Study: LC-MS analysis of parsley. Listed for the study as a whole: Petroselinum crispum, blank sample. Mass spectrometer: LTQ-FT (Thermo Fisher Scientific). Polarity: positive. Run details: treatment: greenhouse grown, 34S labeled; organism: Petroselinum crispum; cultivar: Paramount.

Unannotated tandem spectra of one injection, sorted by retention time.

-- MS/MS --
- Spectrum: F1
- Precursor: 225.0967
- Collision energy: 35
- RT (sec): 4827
Mass,intensity
97.0573,0.09
104.9682,0.20
146.9431,0.18
154.9633,0.10
165.2069,0.23
169.1981,0.11
179.2067,0.15
182.9345,0.33
183.9941,0.50
189.1225,0.24
193.1350,0.17
197.1274,0.25
207.1325,1.00
209.1260,0.33

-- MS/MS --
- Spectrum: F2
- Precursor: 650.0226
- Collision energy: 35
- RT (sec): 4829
Mass,intensity
207.0474,0.21
270.9702,1.00
312.8012,0.14
317.2285,0.20
436.5325,0.14
487.4736,0.14
575.2396,0.13
583.0106,0.13
589.4133,0.31
594.8639,0.20
595.6146,0.25
614.9422,0.14
617.3652,0.17
631.5198,0.95

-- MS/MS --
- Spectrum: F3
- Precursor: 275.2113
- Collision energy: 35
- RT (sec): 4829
Mass,intensity
139.1471,0.12
157.0818,0.17
177.0980,0.32
181.1468,0.20
185.9127,0.12
191.0987,0.35
193.0128,0.13
215.1711,0.31
226.9261,0.24
228.9263,0.26
233.1688,0.19
239.0568,0.16
247.1887,0.18
257.3033,1.00

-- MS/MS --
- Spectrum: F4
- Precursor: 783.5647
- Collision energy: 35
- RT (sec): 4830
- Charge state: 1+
Mass,intensity
366.3329,0.44
503.4399,0.34
504.4425,0.54
522.4243,0.82
573.7296,0.27
576.2910,0.31
584.8397,0.34
587.5034,0.45
622.0621,0.31
652.2959,0.50
669.6458,0.28
698.1921,0.35
748.8160,0.28
766.2996,1.00

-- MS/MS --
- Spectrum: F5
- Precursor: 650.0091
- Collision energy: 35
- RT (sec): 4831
Mass,intensity
229.2496,0.15
271.1294,0.28
453.7340,0.13
487.3900,0.40
553.2773,0.16
556.5220,0.24
561.3431,0.20
563.6869,0.35
573.5286,0.23
582.3606,0.22
613.2430,0.22
630.8811,0.46
631.5016,1.00
632.5603,0.20

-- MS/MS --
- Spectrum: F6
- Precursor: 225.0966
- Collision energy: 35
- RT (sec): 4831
Mass,intensity
104.9218,0.17
146.9884,0.11
165.0356,0.18
167.1853,0.07
169.0495,0.29
179.1001,0.06
183.0412,0.44
184.0669,0.32
189.0595,0.14
197.0318,0.12
206.9678,1.00
208.1193,0.12
209.0573,0.14
210.1964,0.07

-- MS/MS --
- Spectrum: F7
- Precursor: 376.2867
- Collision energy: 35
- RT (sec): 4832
Mass,intensity
192.8401,0.12
240.1825,0.13
255.1423,0.31
261.1819,0.11
319.2375,0.20
320.0768,0.16
327.4022,0.15
330.3022,0.15
332.1364,0.15
334.1760,0.21
348.9440,0.15
358.3054,1.00
359.3199,0.15
367.1455,0.24

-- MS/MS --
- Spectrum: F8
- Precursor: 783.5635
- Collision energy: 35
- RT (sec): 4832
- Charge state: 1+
Mass,intensity
272.0057,0.25
325.0302,0.32
404.2339,0.52
448.2372,1.00
456.2903,0.32
504.7042,0.53
521.2821,0.31
550.5398,0.34
598.4724,0.28
601.7582,0.28
652.4484,0.31
653.2802,0.53
681.9246,0.30
684.3309,0.28

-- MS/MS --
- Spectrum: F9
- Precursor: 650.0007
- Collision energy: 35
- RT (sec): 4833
Mass,intensity
263.2862,0.11
271.1507,0.40
285.3307,0.12
403.0138,0.12
447.4561,0.11
453.1954,0.11
464.9858,0.14
487.2789,0.14
501.9991,0.11
517.3802,0.11
595.4651,0.14
614.6220,0.11
631.2993,1.00
632.4605,0.30

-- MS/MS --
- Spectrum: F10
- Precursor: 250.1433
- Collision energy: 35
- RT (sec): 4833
Mass,intensity
79.9423,0.08
97.9450,0.08
100.9026,0.09
134.1493,0.24
135.1585,0.11
138.0254,0.23
173.0898,0.21
174.1461,0.31
194.1692,0.20
204.0955,0.27
208.2051,0.45
221.9965,0.39
222.9451,0.27
232.0388,1.00

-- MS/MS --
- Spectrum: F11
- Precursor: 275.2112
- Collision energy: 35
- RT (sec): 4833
Mass,intensity
123.0249,0.14
135.0980,0.10
191.2124,0.06
199.7645,0.07
216.9647,0.21
219.1985,0.06
229.1359,0.15
231.2633,0.09
233.1379,0.07
247.1635,0.21
257.1170,1.00
258.0072,0.07
260.2235,0.05
260.9836,0.08

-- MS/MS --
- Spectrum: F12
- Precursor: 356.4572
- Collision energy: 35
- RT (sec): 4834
Mass,intensity
279.1044,0.06
310.3737,0.06
315.1868,0.05
338.3198,1.00
339.2397,0.07

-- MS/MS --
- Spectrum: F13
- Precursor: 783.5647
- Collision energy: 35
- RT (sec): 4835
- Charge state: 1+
Mass,intensity
323.0807,0.58
353.1673,0.45
421.2206,0.51
503.5377,0.85
504.3986,0.81
522.4030,0.42
571.4473,0.43
574.2336,0.58
622.3758,1.00
652.0729,0.58
653.2426,0.62
737.0941,0.42
739.5341,0.43
766.6164,0.54

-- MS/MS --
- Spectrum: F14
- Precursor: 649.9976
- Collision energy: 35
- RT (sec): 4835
Mass,intensity
271.0973,0.34
369.4321,0.11
425.3271,0.13
487.5066,0.13
489.3149,0.15
573.2353,0.17
589.3904,0.45
595.3326,0.23
601.2370,0.14
613.1199,0.21
614.3838,0.13
631.3224,1.00
632.0705,0.24
632.6980,0.14

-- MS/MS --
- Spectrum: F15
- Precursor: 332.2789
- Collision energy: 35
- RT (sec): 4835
Mass,intensity
101.9854,0.12
134.9988,0.14
157.1418,0.10
191.1330,1.00
221.9058,0.09
269.1715,0.14
286.1046,0.11
296.7477,0.64
300.2845,0.16
301.1400,0.09
304.1483,0.17
314.3522,0.88
315.0672,0.76
323.3696,0.11

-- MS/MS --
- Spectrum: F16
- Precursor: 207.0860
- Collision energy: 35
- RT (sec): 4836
Mass,intensity
128.8243,0.20
132.9283,0.28
145.0640,0.12
147.0369,0.35
148.9321,0.12
150.9623,0.35
161.0886,0.18
174.9403,0.15
176.0814,0.48
177.1722,0.31
179.0231,0.35
189.0516,1.00
190.9918,0.23
192.0273,0.20

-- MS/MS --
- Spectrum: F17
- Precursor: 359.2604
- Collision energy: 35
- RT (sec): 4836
Mass,intensity
191.1118,0.05
211.1528,0.04
225.2486,0.05
251.2036,0.08
255.1964,0.07
271.2470,0.05
279.7385,0.11
287.2923,0.05
313.2891,0.05
323.3419,0.05
341.3657,1.00
342.2953,0.08

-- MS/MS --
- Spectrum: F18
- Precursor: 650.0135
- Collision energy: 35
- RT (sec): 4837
Mass,intensity
271.0912,0.31
293.2001,0.20
439.5221,0.18
461.2989,0.18
487.4789,0.43
517.1234,0.21
559.4822,0.21
574.3156,0.15
575.4300,0.16
577.4736,0.18
613.1755,0.20
631.3204,1.00
632.4995,0.25
633.3568,0.17

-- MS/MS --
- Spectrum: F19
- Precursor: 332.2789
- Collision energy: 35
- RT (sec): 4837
Mass,intensity
144.1702,0.12
182.1247,0.17
190.9794,1.00
245.1673,0.14
251.1160,0.33
255.0531,0.12
269.1793,0.24
272.7760,0.10
297.0786,0.94
300.0946,0.17
304.1353,0.26
314.2267,0.95
315.1562,0.61
318.0256,0.10

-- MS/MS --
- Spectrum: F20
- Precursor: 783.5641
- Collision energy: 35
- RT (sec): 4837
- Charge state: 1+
Mass,intensity
455.3439,0.32
481.2613,0.23
487.2717,0.34
523.7939,0.36
575.2221,0.24
579.4179,0.28
623.4078,0.31
633.2756,0.47
635.1216,0.28
653.3026,0.24
727.1998,0.38
742.0762,0.26
754.0076,0.25
767.3404,1.00

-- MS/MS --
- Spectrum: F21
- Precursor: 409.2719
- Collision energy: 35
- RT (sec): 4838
Mass,intensity
191.1438,0.14
201.1046,0.13
267.1723,0.17
270.2297,0.12
293.2137,0.13
295.3069,0.18
332.7880,0.13
349.2017,0.33
363.0342,0.13
367.1549,0.12
373.3037,0.27
390.6908,0.55
391.3711,1.00
392.2842,0.17

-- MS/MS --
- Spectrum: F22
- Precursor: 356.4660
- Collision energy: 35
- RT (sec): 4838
Mass,intensity
279.1980,0.07
310.1079,0.10
314.7507,0.09
338.3828,1.00
342.2534,0.07

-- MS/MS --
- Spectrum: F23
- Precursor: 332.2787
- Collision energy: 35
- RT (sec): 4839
Mass,intensity
165.0997,0.07
191.0812,0.83
227.2590,0.14
244.2186,0.13
256.2705,0.13
269.7571,0.06
286.3041,0.26
289.1932,0.17
297.1304,0.70
301.0480,0.12
304.1131,0.07
314.3258,1.00
315.0818,0.23
317.3458,0.09

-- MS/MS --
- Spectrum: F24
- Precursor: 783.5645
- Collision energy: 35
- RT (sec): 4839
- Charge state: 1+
Mass,intensity
320.9004,1.00
355.0166,0.73
423.3109,0.63
471.5438,0.72
493.8694,0.40
495.4437,0.31
504.1512,0.70
525.9006,0.29
605.1947,0.66
607.6995,0.50
610.1715,0.51
622.5394,0.38
625.3301,0.44
725.0464,0.36

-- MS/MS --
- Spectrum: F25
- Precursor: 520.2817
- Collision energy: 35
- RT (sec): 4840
Mass,intensity
184.0216,1.00
502.3807,0.63

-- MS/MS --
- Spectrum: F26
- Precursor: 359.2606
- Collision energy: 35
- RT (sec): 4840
Mass,intensity
106.0903,0.28
186.1476,0.13
209.2267,0.26
225.1308,0.18
251.2476,1.00
258.9642,0.22
271.2711,0.19
299.1868,0.15
312.2271,0.49
313.2158,0.45
315.2132,0.28
323.2676,0.38
332.0288,0.15
344.1133,0.13

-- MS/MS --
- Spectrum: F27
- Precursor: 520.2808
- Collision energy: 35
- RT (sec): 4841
Mass,intensity
183.9911,1.00
502.3732,0.64

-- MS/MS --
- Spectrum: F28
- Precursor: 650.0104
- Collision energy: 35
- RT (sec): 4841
Mass,intensity
270.9824,1.00
272.0440,0.38
311.0322,0.38
381.3694,0.53
435.3411,0.62
472.9507,0.36
487.4777,0.98
533.2488,0.43
544.9479,0.79
591.2753,0.54
595.0671,0.37
613.2792,0.50
631.5294,0.96
632.2507,0.51

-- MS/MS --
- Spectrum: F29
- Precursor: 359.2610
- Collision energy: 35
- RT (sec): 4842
Mass,intensity
105.9369,0.07
247.0681,0.05
251.0516,0.07
313.2585,0.10
315.0823,0.08
317.1557,0.04
323.3177,0.11
324.2722,0.04
341.1962,1.00
342.0000,0.08

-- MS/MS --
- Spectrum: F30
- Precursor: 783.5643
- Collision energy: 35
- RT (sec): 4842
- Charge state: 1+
Mass,intensity
271.0284,0.63
391.3973,0.73
441.1717,0.53
522.4069,0.62
552.1216,0.53
588.6409,0.58
633.2396,0.79
637.3004,0.68
668.6556,1.00
719.4679,0.91
720.9177,0.51
726.1873,0.78
739.4763,0.53
767.3538,0.53

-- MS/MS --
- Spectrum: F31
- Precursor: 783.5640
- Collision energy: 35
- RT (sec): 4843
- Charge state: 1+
Mass,intensity
311.2599,0.27
446.6725,0.19
489.3123,0.27
498.2160,0.20
503.4443,1.00
519.1350,0.60
521.4091,0.70
539.6777,0.27
622.1298,0.22
651.1331,0.62
694.5341,0.23
728.7245,0.23
736.7769,0.47
765.4839,0.45

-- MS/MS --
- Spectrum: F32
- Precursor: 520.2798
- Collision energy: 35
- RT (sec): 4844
Mass,intensity
183.9822,1.00
502.3901,0.64

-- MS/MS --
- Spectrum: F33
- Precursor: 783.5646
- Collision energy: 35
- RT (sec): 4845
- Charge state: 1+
Mass,intensity
271.0453,0.33
371.7285,0.16
379.4564,0.13
402.2279,0.15
419.1403,0.14
455.2534,0.18
503.4218,1.00
519.0608,0.36
520.9974,0.29
535.5875,0.16
553.0922,0.18
650.9833,0.66
690.2982,0.27
765.4977,0.47

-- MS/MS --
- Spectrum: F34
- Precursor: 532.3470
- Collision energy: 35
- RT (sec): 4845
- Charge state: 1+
Mass,intensity
211.0478,0.18
327.1438,0.28
353.3452,0.23
355.1089,0.17
361.3758,0.22
367.7679,0.32
402.3683,0.19
435.8100,0.20
444.4725,0.19
472.0583,0.32
487.0990,0.26
496.1032,0.42
497.1418,1.00
515.2560,0.59

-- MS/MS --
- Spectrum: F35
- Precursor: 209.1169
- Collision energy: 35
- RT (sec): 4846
Mass,intensity
168.0341,0.36
177.0780,0.07
181.0112,0.11
194.0612,1.00

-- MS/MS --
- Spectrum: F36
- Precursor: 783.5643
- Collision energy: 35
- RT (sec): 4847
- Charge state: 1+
Mass,intensity
271.1187,0.29
324.1247,0.20
345.1414,0.24
503.4841,1.00
516.2087,0.22
519.1320,0.50
521.2417,0.28
549.5520,0.15
651.2460,0.53
662.7079,0.19
725.3680,0.17
751.3965,0.18
765.1664,0.59
765.8699,0.22

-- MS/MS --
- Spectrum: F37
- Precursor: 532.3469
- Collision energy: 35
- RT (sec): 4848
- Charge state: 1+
Mass,intensity
172.9690,0.08
249.0092,0.07
303.2907,0.08
335.2008,0.11
353.2849,0.62
403.2971,0.09
419.8933,0.12
443.4490,0.13
469.2774,0.08
483.3239,0.08
497.3242,1.00
511.0778,0.07
514.3189,0.38
515.0125,0.27

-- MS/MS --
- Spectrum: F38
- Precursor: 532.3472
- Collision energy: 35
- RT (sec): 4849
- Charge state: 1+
Mass,intensity
261.2387,0.09
263.8508,0.07
285.2227,0.05
317.0537,0.10
351.2935,0.06
353.2261,0.81
399.3336,0.07
439.2059,0.05
443.1167,0.07
486.2664,0.05
487.5905,0.05
497.1767,1.00
514.3187,0.27
515.1581,0.11

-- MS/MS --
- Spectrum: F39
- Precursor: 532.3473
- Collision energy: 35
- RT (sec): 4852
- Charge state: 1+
Mass,intensity
211.2264,0.13
243.1974,0.11
265.1845,0.11
267.2455,0.09
303.1938,0.10
353.7555,0.23
401.1431,0.10
406.2756,0.20
459.4581,0.12
489.4973,0.10
497.3686,0.17
498.3528,1.00
513.9175,0.11
515.3777,0.44

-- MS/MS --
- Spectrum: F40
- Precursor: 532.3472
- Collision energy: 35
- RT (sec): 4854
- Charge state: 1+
Mass,intensity
271.0202,0.24
296.1577,0.12
344.8750,0.20
352.6764,0.19
354.2884,0.30
362.0807,0.13
405.8445,0.16
459.1998,0.22
484.3994,0.19
488.0829,0.18
490.2097,0.11
498.1424,1.00
514.7002,0.29
515.4000,0.81

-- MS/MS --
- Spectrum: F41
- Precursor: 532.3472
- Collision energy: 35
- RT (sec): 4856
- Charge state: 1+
Mass,intensity
240.1606,0.14
262.2563,0.21
353.4352,0.30
354.2286,0.61
422.8799,0.36
437.3017,0.17
443.2841,0.17
453.6507,0.18
489.1237,0.44
496.4913,0.28
498.3554,1.00
514.7213,0.25
515.4022,0.38
516.0788,0.52

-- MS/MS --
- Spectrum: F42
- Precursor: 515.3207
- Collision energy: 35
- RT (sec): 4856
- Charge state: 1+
Mass,intensity
177.1087,0.06
217.1557,0.09
277.1288,0.10
325.3372,0.11
335.1717,0.07
351.3096,0.10
353.1047,0.11
378.8795,0.06
381.3455,0.16
385.2195,0.07
443.1789,0.15
469.9035,0.07
479.4247,0.07
497.3124,1.00

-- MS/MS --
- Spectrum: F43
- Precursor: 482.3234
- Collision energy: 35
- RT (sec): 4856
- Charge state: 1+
Mass,intensity
184.1348,0.36
464.3430,1.00

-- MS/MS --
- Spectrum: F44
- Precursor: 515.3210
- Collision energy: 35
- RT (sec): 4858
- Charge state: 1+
Mass,intensity
353.2191,0.32
355.1203,0.18
381.2969,0.10
385.2229,0.24
395.3175,0.10
419.4343,0.13
423.3433,0.31
441.3964,0.20
457.4730,0.10
461.3663,0.10
471.1642,0.22
479.8352,0.24
497.3487,1.00
498.3641,0.13

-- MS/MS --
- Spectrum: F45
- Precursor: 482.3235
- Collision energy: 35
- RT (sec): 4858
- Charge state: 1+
Mass,intensity
183.9831,0.40
464.3576,1.00

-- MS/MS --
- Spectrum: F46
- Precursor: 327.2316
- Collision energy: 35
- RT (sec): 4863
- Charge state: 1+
Mass,intensity
136.9674,0.18
175.0883,0.15
177.1125,0.16
189.1613,0.47
191.1810,0.38
203.0840,0.38
215.0631,0.27
217.1415,0.26
229.2203,0.19
231.1581,0.18
243.0807,0.34
257.1927,0.23
271.1262,0.54
309.2180,1.00

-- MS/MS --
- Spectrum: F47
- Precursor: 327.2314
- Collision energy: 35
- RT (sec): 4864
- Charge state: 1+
Mass,intensity
137.0598,0.20
175.0284,0.17
177.1016,0.27
189.0898,0.54
191.0953,0.42
203.0409,0.57
215.1470,0.23
217.1685,0.31
229.0863,0.22
231.1548,0.24
243.1443,0.43
257.1194,0.25
271.1448,0.52
309.2091,1.00

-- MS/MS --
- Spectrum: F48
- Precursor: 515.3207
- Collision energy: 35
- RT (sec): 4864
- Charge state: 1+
Mass,intensity
162.1218,0.13
279.2519,0.18
283.2624,0.70
288.1367,0.18
354.1079,0.24
382.3214,1.00
401.9756,0.14
424.2483,0.28
427.0938,0.15
457.1738,0.21
461.1429,0.21
498.0659,0.38
498.9464,0.72
502.2121,0.14

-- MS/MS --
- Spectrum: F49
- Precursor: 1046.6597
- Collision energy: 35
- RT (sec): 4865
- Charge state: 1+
Mass,intensity
489.2479,0.36
662.5094,0.31
740.1262,0.28
884.4772,1.00
890.5371,0.47
919.6525,0.17
932.9823,0.29
1010.4274,0.35
1029.7736,0.33

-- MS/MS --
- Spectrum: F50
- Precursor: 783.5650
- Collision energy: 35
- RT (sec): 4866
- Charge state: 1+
Mass,intensity
284.9341,0.27
437.5356,0.12
455.7882,0.30
482.7114,0.15
504.3936,0.32
522.2642,0.38
554.6977,0.20
587.3956,0.86
599.5510,0.16
622.3515,1.00
651.3608,0.12
700.3585,0.12
749.3041,0.27
766.0788,0.29

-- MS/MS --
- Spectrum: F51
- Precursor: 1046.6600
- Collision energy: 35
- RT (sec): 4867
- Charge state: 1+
Mass,intensity
495.4492,0.42
578.4561,1.00
722.6475,0.79
732.3358,0.42
911.6418,0.77
914.5182,0.98
989.9316,0.38
1009.5630,0.42

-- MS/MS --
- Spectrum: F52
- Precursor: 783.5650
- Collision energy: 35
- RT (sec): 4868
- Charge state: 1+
Mass,intensity
326.1081,0.24
402.7214,0.23
430.6513,0.30
455.2850,0.22
498.9059,0.33
504.5037,0.25
526.6541,0.32
605.1922,0.39
622.4620,1.00
685.2232,0.27
703.4185,0.34
731.4257,0.25
766.3035,0.33
767.8846,0.29

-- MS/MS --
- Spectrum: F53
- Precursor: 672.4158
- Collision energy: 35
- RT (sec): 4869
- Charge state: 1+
Mass,intensity
313.3234,0.95
330.9416,0.90
354.2690,0.37
370.2101,0.38
381.0834,0.37
394.0701,0.39
540.8492,0.40
587.1328,0.43
629.1970,0.30
634.9974,0.41
637.5615,0.40
653.3336,0.90
654.2698,1.00
657.4595,0.37

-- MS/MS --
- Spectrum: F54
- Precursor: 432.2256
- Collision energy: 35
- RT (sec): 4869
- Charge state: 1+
Mass,intensity
122.0485,0.07
247.2683,0.06
281.2990,0.06
311.3098,0.16
312.3439,1.00
386.3575,0.14
387.3766,0.04
395.3202,0.11
414.1627,0.34
415.2438,0.20

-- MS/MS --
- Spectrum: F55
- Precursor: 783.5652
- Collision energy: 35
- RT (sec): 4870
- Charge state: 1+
Mass,intensity
333.3698,0.16
492.4984,0.32
522.3588,0.38
581.9161,0.20
587.4841,0.42
604.9946,0.21
622.3004,1.00
630.6537,0.16
642.1151,0.23
652.1740,0.12
722.6874,0.16
754.6109,0.23
766.3513,0.18
767.4896,0.15

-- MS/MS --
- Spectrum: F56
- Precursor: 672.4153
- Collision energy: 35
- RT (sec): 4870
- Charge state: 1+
Mass,intensity
237.2840,0.31
243.2491,0.16
313.1952,0.37
331.1090,1.00
331.7484,0.16
465.1246,0.15
475.4666,0.31
490.8571,0.15
541.2433,0.31
554.4333,0.21
583.5014,0.23
616.2487,0.30
637.2187,0.21
654.3865,0.52

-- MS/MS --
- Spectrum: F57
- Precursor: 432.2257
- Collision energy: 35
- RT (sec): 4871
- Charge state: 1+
Mass,intensity
180.9897,0.07
240.9176,0.17
251.1543,0.08
313.2997,0.25
342.1631,0.09
343.3104,0.18
344.0889,0.14
357.2692,0.06
363.0924,0.09
386.0108,0.09
409.2456,0.10
413.2407,0.11
414.3791,1.00
415.3112,0.56

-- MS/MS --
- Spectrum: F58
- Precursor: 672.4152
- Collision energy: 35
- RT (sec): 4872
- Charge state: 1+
Mass,intensity
271.3285,0.29
313.2369,1.00
330.9842,0.98
377.4244,0.22
381.2731,0.23
423.2648,0.25
459.2692,0.49
490.9471,0.23
492.4742,0.79
554.2026,0.41
587.1600,0.33
608.6149,0.46
612.4876,0.26
654.0129,0.97

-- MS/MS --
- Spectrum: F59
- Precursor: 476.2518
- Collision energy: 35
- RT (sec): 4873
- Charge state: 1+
Mass,intensity
271.0861,0.65
272.0794,1.00
308.3773,0.09
346.1658,0.05
351.1237,0.10
366.7319,0.06
369.0002,0.23
414.4562,0.04
420.4261,0.06
430.3774,0.06
447.3673,0.06
458.4478,0.37
459.3896,0.27

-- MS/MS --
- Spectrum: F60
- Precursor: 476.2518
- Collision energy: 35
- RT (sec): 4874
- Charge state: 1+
Mass,intensity
237.2924,0.05
271.1482,0.42
272.1102,0.42
276.9184,0.28
347.7141,0.05
350.9876,0.70
369.0546,0.36
457.8480,0.17
458.7142,1.00

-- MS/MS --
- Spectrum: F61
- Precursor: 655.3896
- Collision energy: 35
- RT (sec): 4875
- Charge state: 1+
Mass,intensity
321.0923,0.19
370.7227,0.35
406.8417,0.43
420.9269,0.27
447.5227,0.53
465.6841,0.36
568.5711,0.22
595.4608,0.48
597.4160,0.26
598.9982,0.19
611.4814,0.23
636.6168,1.00
637.4360,0.77
638.3085,0.33

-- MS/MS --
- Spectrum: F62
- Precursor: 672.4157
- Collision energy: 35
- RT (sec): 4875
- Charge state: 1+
Mass,intensity
253.1361,0.36
293.0365,0.70
331.9328,0.42
374.9044,0.37
437.1883,0.34
481.6510,0.35
489.9512,0.36
581.5773,0.57
587.1494,0.39
588.1796,0.48
599.5983,0.48
629.2859,0.39
655.0363,1.00
655.6669,0.81

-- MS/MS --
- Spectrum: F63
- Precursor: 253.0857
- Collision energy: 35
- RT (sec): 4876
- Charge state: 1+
Mass,intensity
102.9255,0.07
129.0163,0.11
150.9480,1.00
165.0061,0.04
197.1224,0.14
217.2202,0.06
225.0736,0.16
235.1101,0.22
238.1379,0.20

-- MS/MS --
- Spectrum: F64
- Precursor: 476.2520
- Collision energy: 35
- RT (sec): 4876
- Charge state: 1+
Mass,intensity
255.2437,0.08
257.1558,0.07
271.1435,0.31
272.0251,0.96
276.8796,0.21
314.3275,0.08
350.9855,1.00
368.4427,0.43
369.1240,0.82
404.3974,0.07
418.3116,0.06
440.3634,0.07
459.3293,0.12
467.3776,0.23

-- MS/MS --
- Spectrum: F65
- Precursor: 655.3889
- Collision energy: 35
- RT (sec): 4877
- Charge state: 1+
Mass,intensity
274.2579,0.18
295.1857,0.23
331.2355,0.21
467.3072,0.46
493.3159,0.40
503.2561,0.24
529.7165,0.18
532.0922,0.35
551.1793,0.32
555.6544,0.23
564.8877,0.27
588.6939,0.32
636.4866,0.42
637.4693,1.00

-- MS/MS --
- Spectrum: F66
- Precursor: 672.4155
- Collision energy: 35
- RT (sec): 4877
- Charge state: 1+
Mass,intensity
293.0378,0.32
313.7584,0.38
332.3617,0.52
366.9880,0.21
393.4373,0.21
397.3560,0.46
485.9114,0.22
511.2255,0.29
541.1523,0.19
546.7114,0.20
615.5602,0.22
627.1971,0.20
629.1702,0.53
655.3929,1.00

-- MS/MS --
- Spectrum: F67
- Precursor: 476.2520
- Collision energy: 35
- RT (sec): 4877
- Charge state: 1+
Mass,intensity
225.1080,0.25
313.3889,0.29
333.3211,0.21
350.8924,0.48
351.9429,0.54
367.6957,0.23
369.0535,0.31
370.1042,1.00
400.2596,0.24
403.3655,0.37
417.2118,0.20
419.3802,0.28
431.1810,0.21
460.4413,0.29

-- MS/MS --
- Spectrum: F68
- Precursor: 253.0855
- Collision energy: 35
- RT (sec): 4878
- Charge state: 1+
Mass,intensity
102.8890,0.07
123.0067,0.05
128.9243,0.09
151.0159,1.00
169.0622,0.05
178.7804,0.04
185.1093,0.05
190.9967,0.04
197.2016,0.05
224.9230,0.17
235.0779,0.13
238.0306,0.17

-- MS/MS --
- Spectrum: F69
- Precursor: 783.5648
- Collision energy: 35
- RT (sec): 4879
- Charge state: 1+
Mass,intensity
271.1840,0.20
403.4808,0.14
503.3469,1.00
518.7326,0.28
521.4396,0.21
551.3430,0.20
561.4458,0.13
577.4197,0.12
599.9775,0.15
651.0544,0.51
709.2618,0.14
723.5084,0.13
747.6811,0.19
751.5016,0.23

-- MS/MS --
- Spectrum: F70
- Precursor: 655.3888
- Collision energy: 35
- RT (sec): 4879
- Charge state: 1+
Mass,intensity
265.1413,0.39
364.0005,0.43
446.1646,0.30
483.3408,0.29
495.0566,0.31
497.2161,0.49
507.4744,0.29
581.1967,0.34
597.2993,0.65
619.5433,0.45
620.2994,0.30
623.1127,0.53
632.1791,0.50
637.3164,1.00

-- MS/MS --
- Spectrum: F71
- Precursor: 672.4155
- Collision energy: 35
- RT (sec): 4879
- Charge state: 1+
Mass,intensity
253.0215,0.23
293.1237,0.34
395.1515,0.18
411.4769,0.31
467.8685,0.45
483.4627,0.25
496.8160,0.24
542.0527,0.25
543.7020,0.21
587.1297,0.21
641.4203,0.29
654.5656,0.34
655.4930,1.00
656.4230,0.24

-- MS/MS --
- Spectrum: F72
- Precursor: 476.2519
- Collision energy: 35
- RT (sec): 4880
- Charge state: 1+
Mass,intensity
253.1594,0.08
271.0626,0.09
287.3088,0.06
325.3870,0.06
351.2640,0.19
352.0774,0.31
358.2183,0.07
369.7659,0.44
377.6855,0.17
403.2944,0.06
415.3311,0.08
431.2589,0.13
441.8756,0.07
459.6714,1.00

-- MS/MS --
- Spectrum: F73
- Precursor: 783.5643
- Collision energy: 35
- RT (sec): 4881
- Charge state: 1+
Mass,intensity
384.2161,0.34
441.1389,0.38
454.3189,0.36
481.4222,0.26
495.2084,0.45
503.3303,0.81
521.2344,1.00
573.3018,0.32
633.3626,0.39
639.3716,0.34
644.7023,0.43
651.2676,0.65
697.0410,0.72
765.3200,0.83

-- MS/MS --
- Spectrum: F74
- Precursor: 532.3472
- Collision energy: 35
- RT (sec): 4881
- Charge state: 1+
Mass,intensity
229.1022,0.08
279.2466,0.06
353.1399,0.80
365.3571,0.06
420.2690,0.06
431.2170,0.08
473.8859,0.08
479.1463,0.09
483.0695,0.08
489.3378,0.07
492.1028,0.06
497.2947,1.00
514.3003,0.34
515.0576,0.23

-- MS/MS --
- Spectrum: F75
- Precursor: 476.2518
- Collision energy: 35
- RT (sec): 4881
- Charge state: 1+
Mass,intensity
262.9793,0.09
271.3264,0.15
277.1254,0.20
344.7492,0.09
350.8495,0.21
352.1123,0.35
369.0210,0.09
369.8346,0.76
389.2658,0.16
414.4314,0.09
415.3338,0.11
419.3067,0.13
459.1833,1.00
459.8624,0.60

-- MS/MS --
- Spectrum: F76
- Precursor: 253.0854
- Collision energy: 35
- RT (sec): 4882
Mass,intensity
129.0862,0.13
151.0753,1.00
151.9902,0.05
165.2164,0.04
167.0530,0.06
185.1620,0.05
195.0660,0.05
197.0258,0.13
207.2565,0.06
211.1507,0.06
217.1711,0.05
225.1467,0.16
235.2331,0.19
238.0208,0.27

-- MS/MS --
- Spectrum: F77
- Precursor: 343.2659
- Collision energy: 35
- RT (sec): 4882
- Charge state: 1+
Mass,intensity
307.2069,0.08
325.2857,1.00

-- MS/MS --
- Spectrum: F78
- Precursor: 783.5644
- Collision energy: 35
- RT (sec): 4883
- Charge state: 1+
Mass,intensity
313.1423,0.18
319.3699,0.14
376.3622,0.12
403.2085,0.23
473.0255,0.11
503.4081,0.62
519.3073,0.12
521.2730,1.00
545.7701,0.13
643.8795,0.13
709.5613,0.30
746.8827,0.11
764.8040,0.23
765.6169,0.43

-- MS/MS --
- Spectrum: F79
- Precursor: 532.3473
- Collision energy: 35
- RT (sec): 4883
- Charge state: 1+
Mass,intensity
198.1841,0.23
243.2116,0.18
282.2968,0.15
289.7045,0.16
329.9634,0.14
353.3383,0.60
399.1514,0.10
443.7828,0.34
473.5784,0.17
474.5654,0.10
496.4179,0.22
497.3426,0.82
514.2749,1.00
515.1917,0.13

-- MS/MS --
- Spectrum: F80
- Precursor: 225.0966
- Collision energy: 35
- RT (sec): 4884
Mass,intensity
104.8830,0.07
155.1580,0.06
165.0176,0.15
168.9914,0.06
179.0763,0.07
181.0673,0.10
182.9747,0.23
183.9428,0.61
188.9937,0.18
197.0706,0.11
206.9866,1.00
208.1894,0.10
209.1844,0.12
210.1262,0.14

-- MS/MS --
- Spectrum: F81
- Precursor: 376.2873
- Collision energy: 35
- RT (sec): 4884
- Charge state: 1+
Mass,intensity
121.9606,0.10
123.0157,0.10
157.0815,0.12
185.1494,0.10
197.8828,0.09
199.1276,0.11
207.2166,0.16
311.0663,0.13
327.0259,0.23
329.9674,0.10
330.9242,0.11
339.9656,0.22
358.2679,1.00
359.1833,0.23

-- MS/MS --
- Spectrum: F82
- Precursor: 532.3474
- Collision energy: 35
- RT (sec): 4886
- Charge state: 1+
Mass,intensity
179.0723,0.14
211.1998,0.19
261.0927,0.25
353.3391,0.39
356.3327,0.19
397.8118,0.16
404.3665,0.22
420.1075,0.13
430.1274,0.21
467.2638,0.15
474.5489,0.18
497.2231,0.65
513.1642,0.17
514.7551,1.00

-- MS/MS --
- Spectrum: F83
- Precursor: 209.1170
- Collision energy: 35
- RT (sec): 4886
Mass,intensity
168.0134,0.39
177.0354,0.08
181.1112,0.12
194.0659,1.00

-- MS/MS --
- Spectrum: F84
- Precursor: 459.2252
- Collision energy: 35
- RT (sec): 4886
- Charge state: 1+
Mass,intensity
189.8557,0.35
255.1007,0.29
263.1126,0.15
287.3413,0.14
313.1039,0.15
327.1741,0.18
332.8458,0.15
365.1504,0.21
369.3094,0.15
385.2781,0.28
431.5042,0.17
440.3054,0.35
441.2395,1.00
449.7965,0.24

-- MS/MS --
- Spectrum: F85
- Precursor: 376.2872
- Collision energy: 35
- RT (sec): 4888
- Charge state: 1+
Mass,intensity
185.9989,0.18
221.7594,0.18
255.0983,0.57
295.1923,0.20
327.1729,0.40
329.8611,0.23
330.9818,0.27
332.8832,0.18
341.1797,0.93
345.8326,0.47
348.1441,0.46
358.3097,1.00
359.1257,0.30
360.2509,0.28

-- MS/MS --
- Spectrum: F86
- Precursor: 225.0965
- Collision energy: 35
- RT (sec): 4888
Mass,intensity
122.9778,0.09
147.1949,0.09
165.0296,0.10
167.1244,0.10
168.9352,0.11
179.1159,0.13
182.9954,0.31
183.9628,0.84
189.1197,0.28
197.1633,0.14
206.9782,1.00
208.0774,0.20
209.1237,0.30
210.1612,0.18

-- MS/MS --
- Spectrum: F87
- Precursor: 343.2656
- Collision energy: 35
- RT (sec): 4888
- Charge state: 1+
Mass,intensity
307.1724,0.04
325.1361,1.00

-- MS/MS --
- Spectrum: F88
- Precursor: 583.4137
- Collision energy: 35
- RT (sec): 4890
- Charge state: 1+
Mass,intensity
221.0530,0.14
377.3591,0.06
385.3102,0.05
399.3216,0.05
425.4344,0.11
477.4642,0.06
491.3209,1.00
565.5193,0.17

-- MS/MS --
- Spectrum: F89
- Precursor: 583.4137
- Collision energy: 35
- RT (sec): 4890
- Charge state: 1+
Mass,intensity
221.0341,0.10
222.2402,0.06
261.2598,0.04
386.3191,0.05
400.2495,0.06
425.4156,0.05
426.4685,0.06
478.3438,0.06
491.5034,0.38
492.4486,1.00
565.4932,0.05
566.3983,0.23

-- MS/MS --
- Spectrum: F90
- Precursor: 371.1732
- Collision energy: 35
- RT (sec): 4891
Mass,intensity
132.9564,0.09
148.9312,0.07
167.0332,0.11
177.1840,0.06
190.9252,0.07
237.1060,0.08
255.2066,0.05
265.0241,0.06
325.3332,0.08
335.0679,0.11
339.2262,0.10
352.2808,0.26
353.2565,1.00
355.0964,0.18

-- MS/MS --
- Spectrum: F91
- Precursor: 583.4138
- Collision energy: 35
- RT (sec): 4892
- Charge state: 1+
Mass,intensity
221.0779,0.14
222.1600,0.05
377.3779,0.04
386.3677,0.04
426.4216,0.11
478.4189,0.05
491.5557,0.38
492.4743,1.00
548.4988,0.04
565.8257,0.08
566.5073,0.25
